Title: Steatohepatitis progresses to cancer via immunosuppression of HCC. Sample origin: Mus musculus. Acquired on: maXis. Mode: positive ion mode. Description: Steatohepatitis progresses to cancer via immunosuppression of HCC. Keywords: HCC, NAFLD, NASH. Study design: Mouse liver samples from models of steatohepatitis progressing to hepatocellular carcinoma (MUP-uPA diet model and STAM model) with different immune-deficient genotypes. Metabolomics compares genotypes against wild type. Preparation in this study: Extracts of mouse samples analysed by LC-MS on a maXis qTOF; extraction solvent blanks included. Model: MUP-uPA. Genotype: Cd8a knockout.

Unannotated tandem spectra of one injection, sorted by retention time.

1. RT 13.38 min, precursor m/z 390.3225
over 70%: 106.0658
10 to 30%: 373.2775
up to 10%: 161.1016 / 166.0953 / 195.1368 / 277.2229 / 337.2457 / 355.2634 / 373.2298 / 388.3140

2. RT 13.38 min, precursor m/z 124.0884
over 70%: 124.0873
up to 10%: 121.9597

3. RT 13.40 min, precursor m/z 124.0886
over 70%: 124.0884
30 to 70%: 124.0415
10 to 30%: 123.0918
up to 10%: 123.0524

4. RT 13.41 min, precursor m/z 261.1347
over 70%: 261.1342
10 to 30%: 246.1118 / 259.2875
up to 10%: 245.1538

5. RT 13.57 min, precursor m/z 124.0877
over 70%: 124.0880
10 to 30%: 123.0916 / 124.0400
up to 10%: 123.0749 / 123.9654

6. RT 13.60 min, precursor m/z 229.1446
over 70%: 229.1449
10 to 30%: 119.9740
up to 10%: 120.9714 / 149.0759 / 159.9690 / 211.1292

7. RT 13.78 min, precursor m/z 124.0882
over 70%: 124.0884
10 to 30%: 123.0942 / 124.0389
up to 10%: 123.9505 / 124.0142

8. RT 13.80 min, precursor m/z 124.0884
over 70%: 124.0879
up to 10%: 108.0786

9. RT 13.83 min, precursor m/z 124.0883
over 70%: 124.0885
10 to 30%: 123.0939 / 124.0406
up to 10%: 123.9635

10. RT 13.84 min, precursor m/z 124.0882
over 70%: 124.0882
10 to 30%: 124.0414
up to 10%: 123.0557 / 123.0907

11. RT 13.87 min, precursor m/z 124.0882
over 70%: 124.0881
10 to 30%: 123.0923 / 124.0406

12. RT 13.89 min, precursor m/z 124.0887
over 70%: 124.0885
up to 10%: 83.0584

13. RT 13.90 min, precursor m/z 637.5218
over 70%: 637.5215
10 to 30%: 330.2643 / 635.4374
up to 10%: 220.1859 / 264.2682 / 331.2642 / 622.5598 / 634.4144 / 635.5047 / 635.5390

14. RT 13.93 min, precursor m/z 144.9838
over 70%: 121.9668
30 to 70%: 144.9857
10 to 30%: 85.0440 / 103.0527 / 123.9659 / 131.9604 / 133.9621 / 134.9834

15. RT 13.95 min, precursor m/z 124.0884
over 70%: 124.0894
up to 10%: 83.0607

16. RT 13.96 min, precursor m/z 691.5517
over 70%: 691.5524
30 to 70%: 689.5738
10 to 30%: 688.5716
up to 10%: 101.0727 / 173.1354 / 184.0767 / 223.0663 / 231.1732 / 682.3421 / 688.4641

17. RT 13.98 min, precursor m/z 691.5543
over 70%: 691.5507
10 to 30%: 689.5734
up to 10%: 199.1459 / 307.3094 / 504.3538 / 590.0310 / 667.0576 / 670.3222 / 688.5574 / 689.4557

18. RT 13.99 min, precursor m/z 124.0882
over 70%: 124.0876
30 to 70%: 124.0409
10 to 30%: 123.0933
up to 10%: 123.9651

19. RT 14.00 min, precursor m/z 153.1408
over 70%: 153.1435
up to 10%: 96.0820 / 98.0564 / 114.0774 / 136.0864

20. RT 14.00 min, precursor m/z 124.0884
over 70%: 124.0882
up to 10%: 80.0517

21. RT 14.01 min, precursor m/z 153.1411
over 70%: 153.1409
up to 10%: 125.1082

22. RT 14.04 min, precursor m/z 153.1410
over 70%: 153.1433
up to 10%: 98.0538 / 124.0884

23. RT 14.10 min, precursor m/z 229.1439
over 70%: 229.1450
10 to 30%: 160.1525 / 189.1128
up to 10%: 129.9711 / 163.9722 / 181.9774

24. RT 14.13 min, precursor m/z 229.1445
over 70%: 229.1441
10 to 30%: 144.1459 / 186.9958
up to 10%: 112.0499 / 115.9614 / 129.9720 / 145.9565 / 163.0055 / 200.0835

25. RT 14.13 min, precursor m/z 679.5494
over 70%: 679.5525
30 to 70%: 613.4888
10 to 30%: 132.1034
up to 10%: 94.0748 / 537.4923 / 614.4926 / 677.4024 / 677.4503 / 677.5126 / 677.5565

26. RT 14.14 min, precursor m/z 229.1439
over 70%: 229.1452
up to 10%: 102.0761 / 149.0670 / 163.9659 / 165.9625 / 186.9832 / 189.1212

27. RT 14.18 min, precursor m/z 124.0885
over 70%: 124.0887
up to 10%: 83.0627

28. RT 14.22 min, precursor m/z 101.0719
over 70%: 101.0718
10 to 30%: 83.0828

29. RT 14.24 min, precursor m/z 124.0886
over 70%: 124.0872
up to 10%: 115.9639

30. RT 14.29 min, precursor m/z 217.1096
over 70%: 217.1076
10 to 30%: 159.0024 / 171.0604 / 172.0980
up to 10%: 162.1060

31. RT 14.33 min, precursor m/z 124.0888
over 70%: 124.0881
up to 10%: 117.0714

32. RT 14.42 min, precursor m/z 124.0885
over 70%: 124.0886
up to 10%: 83.0604

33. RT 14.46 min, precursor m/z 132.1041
over 70%: 86.0969 / 132.1049
10 to 30%: 109.0243
up to 10%: 115.8938

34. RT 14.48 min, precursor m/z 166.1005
over 70%: 166.1011
10 to 30%: 124.0885 / 125.0880 / 148.0897
up to 10%: 83.0579 / 84.0433 / 84.0552 / 123.0888 / 125.0704 / 150.0683

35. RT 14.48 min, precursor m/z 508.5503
over 70%: 508.5502
up to 10%: 130.1276 / 142.1272 / 149.1301 / 238.2584 / 256.2716 / 260.3101 / 284.2997 / 291.6995 / 506.5271

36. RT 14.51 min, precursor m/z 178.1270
over 70%: 123.0793 / 125.0887 / 135.0975 / 161.1361
30 to 70%: 94.9023 / 120.0531 / 124.0752

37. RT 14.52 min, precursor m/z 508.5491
over 70%: 508.5499
up to 10%: 99.1203 / 123.1178 / 179.1684 / 256.2634 / 271.1022 / 332.9560 / 369.2877 / 438.4799 / 506.5269

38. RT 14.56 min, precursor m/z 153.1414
over 70%: 153.1406
up to 10%: 98.0667 / 108.0826 / 128.9786

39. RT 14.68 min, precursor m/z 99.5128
over 70%: 97.0098
30 to 70%: 88.0049 / 98.0095
10 to 30%: 89.0018
up to 10%: 92.9482

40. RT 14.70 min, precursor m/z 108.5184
over 70%: 87.0058 / 96.0104
30 to 70%: 97.0099 / 98.0132
10 to 30%: 86.0081 / 90.9535 / 95.0105 / 95.9859 / 105.0300 / 106.0129

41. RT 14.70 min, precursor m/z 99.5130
over 70%: 97.0103
30 to 70%: 88.0047 / 98.0083
10 to 30%: 78.9997 / 89.0028
up to 10%: 84.9461 / 87.0024 / 91.0102 / 96.0088

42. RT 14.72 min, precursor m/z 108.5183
over 70%: 87.0035
30 to 70%: 96.0096
10 to 30%: 98.0135 / 106.0168
up to 10%: 77.9976 / 82.0647 / 97.0233 / 99.9467 / 100.0136 / 105.0155

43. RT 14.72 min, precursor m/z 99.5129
over 70%: 97.0104
10 to 30%: 78.9983 / 87.0060 / 88.0049 / 89.0028 / 96.0124 / 98.0075
up to 10%: 90.0060 / 95.9969 / 97.1242

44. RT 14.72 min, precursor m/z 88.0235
over 70%: 86.0022
30 to 70%: 85.0116

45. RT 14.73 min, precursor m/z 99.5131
over 70%: 87.0036 / 97.0097
10 to 30%: 78.9993 / 88.0043 / 89.0014 / 96.0096 / 97.0298 / 98.0083
up to 10%: 91.8722 / 92.9478

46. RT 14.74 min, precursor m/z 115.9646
over 70%: 115.9649
10 to 30%: 92.9473
up to 10%: 74.9343 / 75.0464 / 75.9329 / 85.9456 / 93.9585 / 97.9680 / 107.0275 / 113.9632

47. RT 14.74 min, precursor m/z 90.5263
over 70%: 87.0053
30 to 70%: 88.0198
10 to 30%: 79.0161 / 88.0060 / 89.0025
up to 10%: 74.9376 / 87.0434

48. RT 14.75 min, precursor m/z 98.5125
over 70%: 87.0034
30 to 70%: 96.0100
10 to 30%: 88.0045 / 97.0103
up to 10%: 79.0179 / 86.0069 / 89.0029 / 90.0051 / 95.0119 / 96.9743

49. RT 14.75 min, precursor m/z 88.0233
over 70%: 78.0000
30 to 70%: 77.0012

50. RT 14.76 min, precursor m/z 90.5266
over 70%: 87.0040
30 to 70%: 88.0232
10 to 30%: 78.0005 / 79.0166 / 88.0044
up to 10%: 78.9981 / 85.9421

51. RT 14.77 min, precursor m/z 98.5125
over 70%: 96.0092
30 to 70%: 87.0056 / 97.0100
10 to 30%: 77.9997 / 89.0033
up to 10%: 81.9955 / 86.0061 / 88.0080 / 95.0111

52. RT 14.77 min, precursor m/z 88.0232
over 70%: 77.9957
30 to 70%: 86.0121

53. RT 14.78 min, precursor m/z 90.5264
over 70%: 87.0045
10 to 30%: 88.0231
up to 10%: 77.9965 / 79.0187 / 87.1073 / 88.0055 / 89.0017

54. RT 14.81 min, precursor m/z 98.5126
over 70%: 87.0039 / 96.0100
10 to 30%: 97.0087
up to 10%: 77.9983 / 86.0047 / 86.0386 / 88.9505 / 90.9472 / 95.0121 / 95.0297

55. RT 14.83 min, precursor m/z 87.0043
over 70%: 84.0128
30 to 70%: 87.0040
10 to 30%: 75.0093 / 77.0005

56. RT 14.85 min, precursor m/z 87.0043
over 70%: 84.0148
10 to 30%: 75.0094 / 85.0136
up to 10%: 82.9823

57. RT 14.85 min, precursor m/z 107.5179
over 70%: 93.0208
30 to 70%: 86.0076
10 to 30%: 84.0145 / 95.0126 / 102.0258
up to 10%: 78.0034 / 88.9522 / 96.0240 / 98.0143 / 105.0297

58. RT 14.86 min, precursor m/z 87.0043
over 70%: 84.0155
30 to 70%: 75.0096
10 to 30%: 77.9972 / 82.9785 / 84.9764

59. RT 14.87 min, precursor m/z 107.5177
over 70%: 93.0201
30 to 70%: 84.0163 / 86.0070
10 to 30%: 95.0116
up to 10%: 81.0684 / 85.0174 / 87.0064 / 98.0162 / 100.9882 / 102.0235

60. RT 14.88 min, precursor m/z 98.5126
over 70%: 87.0042
30 to 70%: 96.0092
10 to 30%: 90.9483
up to 10%: 77.0022 / 77.9528 / 86.0057 / 87.0526 / 95.0114 / 96.0321

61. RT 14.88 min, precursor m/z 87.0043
over 70%: 84.0152 / 87.0041
30 to 70%: 75.0109 / 77.0029
10 to 30%: 85.0178

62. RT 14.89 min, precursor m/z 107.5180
over 70%: 93.0210
30 to 70%: 86.0071
10 to 30%: 75.0106 / 84.0145 / 95.0124
up to 10%: 87.0045 / 92.8783 / 96.0097 / 97.9549 / 104.9797

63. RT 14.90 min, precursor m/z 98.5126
over 70%: 87.0047
30 to 70%: 96.0102
up to 10%: 77.0002 / 77.9989 / 82.9967 / 86.0040 / 90.9461 / 95.0115 / 95.9795 / 97.0112

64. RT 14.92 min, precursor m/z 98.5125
over 70%: 87.0039 / 96.0102
10 to 30%: 77.9985
up to 10%: 82.9967 / 85.1118 / 86.0061 / 88.9327 / 90.9471 / 93.0023 / 97.0095

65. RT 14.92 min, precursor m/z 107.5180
over 70%: 93.0202
30 to 70%: 86.0074
10 to 30%: 84.0204 / 86.0900 / 90.9476 / 94.0218 / 95.0129 / 99.0135 / 100.9935 / 102.0252

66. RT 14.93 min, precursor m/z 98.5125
over 70%: 87.0035
30 to 70%: 96.0084
up to 10%: 76.0306 / 76.9969 / 77.9238 / 86.0089 / 86.9792 / 87.9671 / 88.0045 / 90.9519

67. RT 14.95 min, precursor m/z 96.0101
over 70%: 87.0042
30 to 70%: 96.0106
10 to 30%: 77.9979 / 86.0066 / 93.0205
up to 10%: 75.0082 / 84.0154 / 88.9523 / 90.9487

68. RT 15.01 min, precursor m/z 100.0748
over 70%: 87.0041
30 to 70%: 96.0100
10 to 30%: 88.0221 / 90.9476 / 100.0767
up to 10%: 77.9965 / 79.0203 / 82.9990 / 88.0083 / 89.0064

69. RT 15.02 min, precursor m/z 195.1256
over 70%: 192.9805
30 to 70%: 148.9935 / 155.9768 / 164.9860 / 173.9857 / 193.1384
10 to 30%: 132.9609 / 174.9890 / 176.9826 / 192.1230
